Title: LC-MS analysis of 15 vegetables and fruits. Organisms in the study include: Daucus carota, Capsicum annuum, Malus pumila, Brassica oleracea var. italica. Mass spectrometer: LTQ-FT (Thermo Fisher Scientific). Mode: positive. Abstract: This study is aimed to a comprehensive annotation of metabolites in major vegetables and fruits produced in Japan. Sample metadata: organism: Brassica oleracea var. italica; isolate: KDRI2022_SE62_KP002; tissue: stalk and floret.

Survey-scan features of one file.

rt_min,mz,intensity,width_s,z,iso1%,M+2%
63.50,642.256,5.8e4,18,1,54,-
63.50,376.287,7.4e3,86,-,-,-
63.57,571.255,1.7e4,22,-,-,-
63.57,550.314,8.0e3,18,-,-,-
63.66,580.360,7.6e3,21,-,-,-
63.73,594.367,7.7e3,21,-,-,-
63.79,734.457,8.9e3,22,-,-,-
63.84,718.466,1.9e4,22,-,-,-
63.90,532.304,1.9e4,18,-,-,-
63.90,881.515,9.6e3,45,-,-,-
64.02,271.189,7.1e3,21,-,-,-
64.08,562.948,7.2e3,48,-,-,-
64.15,481.220,3.2e4,26,-,-,-
64.15,843.093,1.9e4,68,-,-,-
64.15,371.224,7.1e3,41,-,-,-
64.23,287.055,1.3e5,49,1,16,-
64.23,495.251,2.1e4,14,-,-,-
64.23,311.221,1.1e4,30,-,-,-
64.23,293.211,8.4e3,27,-,-,-
64.33,734.466,7.7e3,72,-,-,-
64.39,964.830,1.2e4,40,-,-,-
64.39,595.344,1.2e4,49,-,-,-
64.39,550.316,1.0e4,33,-,-,-
64.39,458.289,9.2e3,23,-,-,-
64.45,690.428,2.5e4,43,-,-,-
64.45,327.216,1.8e4,17,-,-,-
64.52,476.276,2.1e4,24,-,-,-
64.52,533.311,7.6e3,44,-,-,-
64.61,626.388,1.8e4,50,-,-,-
64.70,633.303,9.2e4,35,1,37,12
64.70,612.373,7.9e4,31,1,32,-
64.70,523.304,2.6e4,35,1,46,-
64.79,541.316,6.1e4,35,1,35,-
64.79,674.482,1.3e4,18,-,-,-
64.86,983.465,2.6e4,11,-,-,-
64.86,492.271,1.6e4,16,-,-,-
64.86,536.334,1.5e4,18,-,-,-
64.86,615.790,1.3e4,272,-,-,-
64.91,910.624,1.3e5,19,1,56,-
64.91,793.448,1.6e4,53,1,49,-
64.97,892.612,4.4e4,15,1,55,-
64.97,690.525,2.8e4,30,-,-,-
64.97,673.219,2.8e4,148,-,-,-
64.97,671.963,1.7e4,171,-,-,-
64.97,962.241,1.5e4,216,-,-,-
64.97,610.567,1.4e4,143,-,-,-
64.97,298.274,1.1e4,15,-,-,-
65.03,631.278,2.1e4,21,-,-,-
65.03,534.319,1.6e4,18,-,-,-
65.03,964.826,1.6e4,75,-,-,-
65.03,613.691,1.1e4,69,-,-,-
65.11,615.281,6.9e4,24,1,34,-
65.11,675.266,4.4e4,24,1,61,-
65.11,289.237,3.9e4,24,-,-,-
65.11,465.299,8.8e3,83,-,-,-
65.20,317.065,2.1e4,53,-,-,-
65.20,747.088,2.0e4,67,-,-,-
65.20,271.226,1.8e4,24,-,-,-
65.37,579.357,7.0e3,52,-,-,-
65.43,469.279,1.3e5,18,1,30,-
65.43,671.324,1.2e5,18,1,31,9
65.43,487.290,9.5e4,18,1,28,-
65.43,687.298,8.6e4,18,1,36,16
65.43,675.747,2.5e4,39,-,-,-
65.43,344.148,2.0e4,15,-,-,-
65.43,601.266,1.9e4,28,-,-,-
65.43,352.134,1.8e4,18,-,-,-
65.43,307.226,1.7e4,12,-,-,-
65.43,500.179,1.6e4,21,-,-,-
65.43,967.404,1.1e4,28,-,-,-
65.43,738.388,9.8e3,18,-,-,-
65.51,476.276,1.9e4,18,-,-,-
65.51,967.417,1.4e4,68,-,-,-
65.57,670.713,8.8e3,91,-,-,-
65.62,1064.462,2.0e4,21,-,-,-
65.62,1104.804,9.9e3,21,-,-,-
65.72,536.335,4.2e4,23,-,-,-
65.72,230.248,3.5e4,20,-,-,-
65.91,748.641,1.4e4,55,-,-,-
65.91,309.206,1.0e4,59,-,-,-
65.96,1001.479,1.8e4,13,-,-,-
66.01,581.259,3.8e4,17,1,35,-
66.01,598.286,2.6e4,20,-,-,-
66.01,1018.506,2.5e4,13,-,-,-
66.01,563.247,1.0e4,14,-,-,-
66.01,847.064,8.0e3,20,-,-,-
66.05,492.272,1.7e4,20,-,-,-
66.12,534.319,3.0e4,28,1,29,-
66.12,343.295,2.6e4,21,-,-,-
66.19,674.484,1.4e4,94,-,-,-
66.27,680.398,1.4e4,37,-,-,-
66.27,638.388,1.1e4,37,-,-,-
66.27,670.707,7.8e3,63,-,-,-
66.27,557.310,7.5e3,37,-,-,-
66.35,577.336,8.9e4,25,1,35,-
66.35,594.364,7.1e4,25,1,36,-
66.35,599.319,6.2e4,33,1,36,-
66.35,615.290,4.9e4,29,1,35,-
66.35,608.379,3.1e4,28,1,32,-
66.35,631.286,2.1e4,34,-,-,-
